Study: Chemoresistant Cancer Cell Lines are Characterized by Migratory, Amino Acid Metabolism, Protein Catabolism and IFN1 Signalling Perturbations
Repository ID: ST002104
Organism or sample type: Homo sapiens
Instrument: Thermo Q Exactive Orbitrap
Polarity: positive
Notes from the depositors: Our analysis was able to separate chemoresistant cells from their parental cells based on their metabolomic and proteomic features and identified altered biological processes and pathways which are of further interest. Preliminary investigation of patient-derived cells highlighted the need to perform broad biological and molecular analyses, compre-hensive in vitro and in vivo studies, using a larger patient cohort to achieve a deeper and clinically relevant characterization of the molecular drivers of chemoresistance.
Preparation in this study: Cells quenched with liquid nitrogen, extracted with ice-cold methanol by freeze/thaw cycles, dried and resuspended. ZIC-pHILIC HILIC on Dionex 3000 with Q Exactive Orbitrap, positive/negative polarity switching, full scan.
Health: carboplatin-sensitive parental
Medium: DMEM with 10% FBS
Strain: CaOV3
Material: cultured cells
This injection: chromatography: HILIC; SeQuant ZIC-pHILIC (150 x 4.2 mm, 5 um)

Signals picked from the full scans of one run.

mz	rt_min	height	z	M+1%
158.0814	8.10	3.3e6	-	-
283.8184	8.10	2.8e6	-	-
220.0891	8.10	1.4e6	-	-
140.0706	8.10	1.0e6	-	-
192.8877	8.12	5.1e6	-	-
254.1023	8.12	4.4e6	-	-
400.2440	8.12	1.6e6	-	-
288.2533	8.12	1.3e6	-	-
276.1957	8.12	1.3e6	-	-
300.2041	8.12	9.4e5	-	-
220.2036	8.12	9.4e5	-	-
228.1791	8.13	6.2e6	-	-
236.9170	8.13	4.4e6	-	-
162.0551	8.13	2.7e6	-	-
788.6111	8.13	2.2e6	-	-
591.6439	8.13	1.3e6	-	-
257.1498	8.13	1.2e6	-	-
595.6394	8.13	1.1e6	-	-
136.0757	8.13	9.7e5	-	-
222.1235	8.15	5.1e6	-	-
785.5862	8.15	9.9e5	-	-
206.0813	8.16	5.5e6	-	-
241.0933	8.16	4.6e6	-	-
758.5677	8.16	3.9e6	-	-
417.7750	8.16	3.4e6	-	-
490.1761	8.16	2.0e6	1	36
208.0968	8.16	9.6e5	-	-
372.7508	8.18	1.3e6	-	-
813.6825	8.18	1.2e6	-	-
373.2333	8.19	3.9e6	-	-
276.7277	8.19	1.2e6	-	-
132.9648	8.19	1.2e6	-	-
325.8491	8.21	3.1e6	-	-
599.4013	8.21	2.4e6	1	40
220.1538	8.21	1.8e6	-	-
144.9729	8.21	1.5e6	-	-
144.9668	8.21	1.1e6	-	-
285.8173	8.22	1.3e6	-	-
127.0502	8.22	9.7e5	-	-
194.0830	8.24	1.8e6	-	-
178.0865	8.24	1.1e6	-	-
194.8859	8.25	4.6e6	-	-
759.5708	8.25	2.3e6	-	-
142.0864	8.25	1.3e6	-	-
144.9358	8.25	9.5e5	-	-
746.6052	8.27	1.8e6	-	-
229.0817	8.27	1.5e6	-	-
220.2081	8.27	9.4e5	-	-
112.0871	8.28	3.8e6	-	-
141.1136	8.28	2.2e6	-	-
229.2721	8.28	2.0e6	-	-
327.8467	8.28	1.5e6	-	-
105.9537	8.30	6.5e6	-	-
569.2319	8.30	2.0e6	1	33
702.2277	8.30	1.0e6	-	-
228.0868	8.31	7.1e6	-	-
145.9795	8.31	2.4e6	-	-
317.1397	8.31	1.8e6	-	-
238.9146	8.31	1.2e6	-	-
260.1606	8.31	1.1e6	-	-
416.7790	8.31	9.8e5	-	-
328.8419	8.33	3.5e6	-	-
203.1028	8.33	1.6e6	-	-
154.0501	8.33	1.5e6	-	-
734.5644	8.33	1.3e6	-	-
609.2839	8.33	1.3e6	-	-
237.1082	8.33	1.2e6	-	-
106.0864	8.33	1.0e6	-	-
744.5922	8.33	1.0e6	-	-
234.9190	8.34	4.9e6	-	-
150.1126	8.34	2.4e6	-	-
116.0707	8.34	1.7e6	-	-
120.0656	8.34	1.0e6	-	-
787.6027	8.36	3.5e6	-	-
160.0970	8.36	2.8e6	-	-
144.9938	8.36	2.2e6	-	-
703.5738	8.36	1.8e6	-	-
130.0499	8.36	1.4e6	-	-
184.0606	8.36	1.3e6	-	-
332.1107	8.36	1.1e6	-	-
366.0945	8.36	1.1e6	-	-
90.0548	8.37	2.3e6	-	-
113.0347	8.37	2.1e6	-	-
147.9778	8.37	1.4e6	-	-
814.6271	8.37	1.0e6	-	-
208.1166	8.40	1.8e6	-	-
284.2945	8.40	1.5e6	-	-
157.0974	8.40	1.1e6	-	-
197.1287	8.42	5.3e6	-	-
784.5822	8.42	1.6e6	-	-
812.6129	8.42	1.2e6	-	-
178.0533	8.42	1.1e6	-	-
278.6130	8.42	9.3e5	-	-
144.9936	8.44	2.2e6	-	-
643.2676	8.44	1.3e6	1	49
387.2482	8.44	1.1e6	-	-
293.1133	8.45	3.0e6	-	-
453.8455	8.45	2.8e6	-	-
95.0605	8.45	1.5e6	-	-
706.5365	8.45	1.3e6	-	-
222.0876	8.47	1.6e6	-	-
269.1076	8.47	1.3e6	-	-
244.0976	8.47	1.3e6	-	-
306.1281	8.48	5.2e6	-	-
191.0488	8.48	1.2e6	-	-
239.1406	8.48	1.1e6	-	-
148.0428	8.50	5.6e6	-	-
535.2483	8.50	3.8e6	-	-
515.2634	8.50	3.4e6	-	-
144.9730	8.50	1.4e6	-	-
294.1201	8.50	1.3e6	-	-
264.1440	8.50	9.5e5	-	-
251.0777	8.51	5.5e6	-	-
257.1131	8.51	3.6e6	-	-
440.1487	8.53	5.4e6	1	24
176.0377	8.53	5.3e6	-	-
162.1126	8.53	2.5e6	-	-
433.2029	8.53	1.1e6	-	-
140.0455	8.53	1.1e6	-	-
281.8201	8.54	2.0e6	-	-
162.0762	8.54	1.9e6	-	-
220.2074	8.54	1.8e6	-	-
355.1368	8.54	1.0e6	-	-
322.8672	8.54	9.7e5	-	-
220.1586	8.56	2.9e6	-	-
144.9941	8.56	1.9e6	-	-
323.1808	8.56	1.2e6	-	-
536.2507	8.56	1.2e6	-	-
469.1968	8.56	1.1e6	-	-
90.0550	8.57	4.8e6	-	-
174.0763	8.57	3.6e6	-	-
265.1760	8.57	2.4e6	-	-
137.0459	8.57	2.2e6	-	-
144.9703	8.57	2.0e6	-	-
390.2236	8.57	1.5e6	-	-
144.9665	8.57	1.3e6	-	-
137.0711	8.57	1.1e6	-	-
153.0660	8.57	9.3e5	-	-
324.0919	8.59	2.0e6	-	-
537.2468	8.59	1.3e6	-	-
220.1468	8.60	4.9e6	-	-
209.1036	8.60	3.4e6	-	-
220.1650	8.60	1.7e6	-	-
165.0581	8.60	1.6e6	-	-
116.0343	8.60	1.0e6	-	-
85.0282	8.60	9.7e5	-	-
140.0377	8.60	9.6e5	-	-
214.0823	8.62	5.8e6	-	-
447.2146	8.62	4.7e6	1	28
98.0239	8.62	4.0e6	-	-
258.0739	8.62	2.0e6	-	-
549.2478	8.62	1.8e6	-	-
174.1320	8.62	1.6e6	-	-
230.1384	8.62	9.8e5	-	-
225.0695	8.62	9.4e5	-	-
596.2098	8.63	1.3e6	-	-
147.0767	8.63	1.0e6	-	-
246.1141	8.65	5.8e6	-	-
112.0507	8.65	4.0e6	-	-
88.0217	8.65	2.6e6	-	-
480.8997	8.65	2.4e6	-	-
439.2284	8.65	2.1e6	-	-
477.2194	8.65	2.0e6	-	-
446.2173	8.65	1.8e6	-	-
419.1960	8.65	1.6e6	-	-
385.1970	8.65	1.4e6	-	-
351.2123	8.65	1.1e6	-	-
184.0970	8.66	7.1e6	-	-
220.0326	8.66	2.8e6	-	-
417.1982	8.66	2.7e6	-	-
521.2520	8.66	2.0e6	-	-
475.3260	8.66	1.3e6	-	-
176.0919	8.66	1.1e6	-	-
156.0768	8.66	1.1e6	-	-
322.8277	8.66	9.8e5	-	-
220.0891	8.68	3.8e6	-	-
158.1177	8.68	3.5e6	-	-
555.2352	8.68	1.6e6	-	-
277.1473	8.68	1.2e6	-	-
220.0767	8.69	5.1e6	-	-
220.1528	8.69	5.0e6	-	-
90.0551	8.69	5.0e6	-	-
594.2087	8.69	4.5e6	1	29
138.0663	8.69	2.8e6	-	-
478.9012	8.69	2.0e6	-	-
569.8315	8.69	9.7e5	-	-
245.1181	8.71	1.9e6	-	-
389.9679	8.72	3.0e6	-	-
301.0358	8.72	2.9e6	-	-
482.8972	8.72	1.2e6	-	-
96.0556	8.72	1.1e6	-	-
180.0770	8.74	3.3e6	-	-
336.1090	8.74	2.1e6	-	-
575.2285	8.74	1.3e6	-	-
438.0550	8.74	9.3e5	-	-
391.9670	8.75	2.8e6	-	-
303.0335	8.75	1.5e6	-	-
86.0964	8.75	9.5e5	-	-
230.1386	8.75	9.5e5	-	-
260.0092	8.77	1.2e6	-	-
